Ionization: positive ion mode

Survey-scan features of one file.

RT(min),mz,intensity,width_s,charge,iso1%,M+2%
18.15,115.969,3.7e1,16,-,-,-
18.15,218.873,1.3e1,10,-,-,-
18.15,471.802,7.1e0,4,-,-,-
18.15,195.919,5.1e0,3,-,-,-
18.16,131.976,2.0e1,3,-,-,-
18.16,254.861,8.1e0,6,-,-,-
18.16,102.016,7.1e0,9,-,-,-
18.17,453.792,2.8e1,11,-,-,-
18.17,117.953,2.0e1,4,-,-,-
18.17,100.018,5.1e0,6,-,-,-
18.19,115.973,3.8e1,6,-,-,-
18.19,158.008,7.1e0,4,-,-,-
18.20,293.859,1.0e1,4,-,-,-
18.21,276.903,2.8e1,6,-,-,-
18.21,303.892,2.2e1,5,-,-,-
18.21,112.015,1.6e1,5,-,-,-
18.21,127.976,4.1e0,4,-,-,-
18.21,112.522,4.1e0,4,-,-,-
18.21,509.726,1.2e1,4,-,-,-
18.21,131.976,1.2e1,2,-,-,-
18.21,361.796,1.2e1,3,-,-,-
18.21,242.884,5.1e0,3,-,-,-
18.22,140.958,1.6e1,4,-,-,-
18.22,375.789,4.1e0,5,-,-,-
18.24,247.873,9.1e0,4,-,-,-
18.24,176.977,8.1e0,7,-,-,-
18.24,164.951,2.0e0,5,-,-,-
18.25,156.971,2.0e1,9,-,-,-
18.26,107.952,3.0e0,4,-,-,-
18.27,276.899,2.1e1,8,-,-,-
18.27,112.959,1.5e1,5,-,-,-
18.27,126.975,1.4e1,6,-,-,-
18.27,291.866,1.0e1,4,-,-,-
18.27,153.950,6.1e0,4,-,-,-
18.27,125.977,5.1e0,3,-,-,-
18.28,409.787,7.2e0,3,-,-,-
18.29,260.885,1.4e1,5,-,-,-
18.29,270.877,7.1e0,5,-,-,-
18.29,201.001,6.1e0,3,-,-,-
18.29,364.818,4.1e0,4,-,-,-
18.30,408.792,2.6e1,4,-,-,-
18.30,303.897,1.8e1,5,-,-,-
18.30,361.821,8.1e0,4,-,-,-
18.30,600.655,3.0e0,3,-,-,-
18.31,318.803,1.7e1,5,-,-,-
18.31,112.963,1.4e1,6,-,-,-
18.32,145.932,3.5e1,4,-,-,-
18.32,332.835,3.0e0,2,-,-,-
18.32,275.898,1.1e1,7,-,-,-
18.32,149.962,1.1e1,4,-,-,-
18.32,171.994,7.1e0,6,-,-,-
18.33,598.662,3.0e0,7,-,-,-
18.34,146.979,5.1e0,4,-,-,-
18.35,112.017,1.1e1,3,-,-,-
18.36,304.896,1.7e1,6,-,-,-
18.36,101.043,3.0e0,5,-,-,-
18.37,163.942,1.2e1,3,-,-,-
18.37,107.953,9.1e0,9,-,-,-
18.37,183.982,6.1e0,2,-,-,-
18.38,187.959,5.1e0,5,-,-,-
18.39,117.936,1.8e1,5,-,-,-
18.40,137.964,6.1e0,6,-,-,-
18.42,105.968,8.1e0,4,-,-,-
18.43,125.978,9.0e0,4,-,-,-
18.43,179.080,2.0e0,4,-,-,-
18.43,182.982,3.1e1,10,-,-,-
18.43,146.947,1.2e1,3,-,-,-
18.44,193.924,1.3e1,4,-,-,-
18.44,138.981,7.1e0,6,-,-,-
18.45,221.033,2.0e0,6,-,-,-
18.46,241.890,1.3e1,3,-,-,-
18.46,156.971,9.1e0,7,-,-,-
18.46,172.004,4.1e0,4,-,-,-
18.48,146.942,1.9e1,14,-,-,-
18.48,235.882,7.1e0,4,-,-,-
18.48,481.703,3.0e0,5,-,-,-
18.49,149.953,1.0e1,8,-,-,-
18.50,101.945,3.0e0,4,-,-,-
18.51,186.000,5.1e0,4,-,-,-
18.51,155.969,3.0e0,3,-,-,-
18.52,246.867,3.2e1,11,-,-,-
18.52,206.933,5.1e0,4,-,-,-
18.52,100.509,5.1e0,11,-,-,-
18.53,142.968,3.8e1,4,-,-,-
18.53,115.969,1.3e1,5,-,-,-
18.54,171.152,3.0e0,4,-,-,-
18.54,436.349,3.0e0,3,-,-,-
18.55,158.009,1.1e1,9,-,-,-
18.56,135.949,2.1e1,10,-,-,-
18.58,110.018,4.1e0,6,-,-,-
18.60,186.962,3.6e1,26,-,-,-
18.60,100.935,1.3e1,12,-,-,-
18.60,101.968,7.1e0,5,-,-,-
18.60,285.899,5.1e0,4,-,-,-
18.60,171.994,3.9e0,3,-,-,-
18.63,114.970,2.2e1,11,-,-,-
18.65,258.888,3.5e1,6,-,-,-
18.65,129.957,7.1e0,8,-,-,-
18.65,213.886,3.0e0,3,-,-,-
18.65,101.942,3.0e0,4,-,-,-
18.65,136.941,3.0e0,4,-,-,-
18.66,185.988,6.1e0,3,-,-,-
18.66,131.934,3.0e0,7,-,-,-
18.67,142.967,3.5e1,5,-,-,-
18.69,303.884,6.1e0,3,-,-,-
18.70,100.929,7.1e0,5,-,-,-
18.72,151.954,4.1e0,4,-,-,-
18.72,103.958,3.0e0,5,-,-,-
18.72,138.971,3.0e0,4,-,-,-
18.73,143.961,3.4e1,6,-,-,-
18.74,254.865,2.0e0,3,-,-,-
18.75,409.786,2.0e0,3,-,-,-
18.76,135.951,2.2e1,10,-,-,-
18.76,102.091,4.1e0,2,-,-,-
18.77,182.976,1.9e1,6,-,-,-
18.77,159.974,1.8e1,4,-,-,-
18.77,158.001,6.5e0,5,-,-,-
18.78,155.009,7.1e0,4,-,-,-
18.79,107.956,1.7e1,14,-,-,-
18.81,159.970,1.8e1,6,-,-,-
18.81,163.952,1.4e1,7,-,-,-
18.82,111.031,5.1e0,5,-,-,-
18.84,144.933,3.0e0,3,-,-,-
18.86,117.941,2.9e1,9,-,-,-
18.86,248.866,2.0e0,5,-,-,-
18.87,139.966,2.8e1,6,-,-,-
18.87,106.995,4.1e0,6,-,-,-
18.87,145.939,3.8e1,4,-,-,-
18.87,144.960,4.1e0,4,-,-,-
18.89,135.946,2.8e1,9,-,-,-
18.89,107.952,1.4e1,5,-,-,-
18.89,151.943,4.1e0,6,-,-,-
18.92,142.965,2.0e1,7,-,-,-
18.92,408.794,1.1e1,10,-,-,-
18.93,107.957,2.4e1,3,-,-,-
18.93,179.072,3.0e0,5,-,-,-
18.94,129.042,3.0e0,5,-,-,-
18.95,258.890,2.1e1,6,-,-,-
18.96,130.966,2.8e1,4,-,-,-
18.96,114.967,1.1e1,5,-,-,-
18.97,143.962,3.2e1,3,-,-,-
18.98,186.959,2.5e1,7,-,-,-
18.98,146.938,2.0e1,6,-,-,-
18.98,223.075,5.3e0,5,-,-,-
18.98,142.969,1.9e1,2,-,-,-
18.98,258.886,1.8e1,6,-,-,-
18.98,115.948,3.0e0,4,-,-,-
18.99,135.950,2.7e1,17,-,-,-
18.99,159.972,1.8e1,4,-,-,-
18.99,106.992,4.1e0,4,-,-,-
19.01,128.033,6.1e0,2,-,-,-
19.01,101.966,4.1e0,5,-,-,-
19.01,183.956,2.0e0,3,-,-,-
19.02,106.997,4.1e0,6,-,-,-
19.03,297.093,4.1e0,5,-,-,-
19.03,101.961,2.0e0,4,-,-,-
19.04,163.944,1.7e1,5,-,-,-
19.04,160.972,4.1e0,7,-,-,-
19.04,139.968,2.3e1,7,-,-,-
19.07,128.954,3.6e1,15,-,-,-
19.07,114.976,1.1e1,5,-,-,-
19.07,117.984,2.0e0,5,-,-,-
19.08,145.934,3.8e1,7,-,-,-
19.09,157.041,3.0e0,3,-,-,-
19.09,106.991,9.1e0,3,-,-,-
19.10,146.943,2.4e1,9,-,-,-
19.11,111.974,8.1e0,8,-,-,-
19.12,241.887,1.2e1,8,-,-,-
19.13,118.945,3.8e1,21,-,-,-
19.14,151.953,5.1e0,2,-,-,-
19.14,303.892,5.1e0,6,-,-,-
19.15,107.952,1.5e1,9,-,-,-
19.15,102.092,8.1e0,4,-,-,-
19.15,114.959,6.4e0,5,-,-,-
19.17,145.938,3.4e1,4,-,-,-
19.17,163.944,1.6e1,6,-,-,-
19.18,130.970,2.7e1,13,-,-,-
19.18,142.965,2.4e1,9,-,-,-
19.18,139.968,2.1e1,7,-,-,-
19.18,115.942,5.4e0,7,-,-,-
19.19,101.046,2.0e0,6,-,-,-
19.20,146.939,1.6e1,5,-,-,-
19.20,182.956,6.7e0,4,-,-,-
19.20,263.867,1.0e1,9,-,-,-
19.20,291.869,7.1e0,4,-,-,-
19.21,130.972,2.8e1,7,-,-,-
19.21,263.872,8.5e0,4,-,-,-
19.21,139.022,5.1e0,6,-,-,-
19.23,149.954,9.1e0,6,-,-,-
19.23,101.968,6.6e0,8,-,-,-
19.23,111.969,6.5e0,3,-,-,-
19.23,116.958,4.1e0,7,-,-,-
19.25,100.939,1.0e1,6,-,-,-
19.25,128.032,5.1e0,4,-,-,-
19.26,143.959,2.2e1,11,-,-,-
19.27,140.996,4.1e0,4,-,-,-
19.28,114.967,7.1e0,5,-,-,-
19.30,117.938,3.8e1,31,-,-,-
19.31,135.949,2.5e1,4,-,-,-
19.31,128.029,4.1e0,3,-,-,-
19.31,154.970,5.1e0,6,-,-,-
19.33,111.034,5.5e0,5,-,-,-
19.34,111.027,3.0e0,4,-,-,-
19.35,241.889,1.0e1,6,-,-,-
19.36,143.961,2.7e1,5,-,-,-
19.36,107.955,1.8e1,8,-,-,-
19.37,102.012,2.0e0,5,-,-,-
19.39,145.929,2.8e1,3,-,-,-
19.39,114.971,1.0e1,2,-,-,-
19.41,118.944,2.3e1,6,-,-,-
19.42,135.944,1.5e1,4,-,-,-
19.42,138.974,3.0e0,4,-,-,-
19.42,176.981,3.0e0,5,-,-,-
19.43,124.954,4.1e0,7,-,-,-
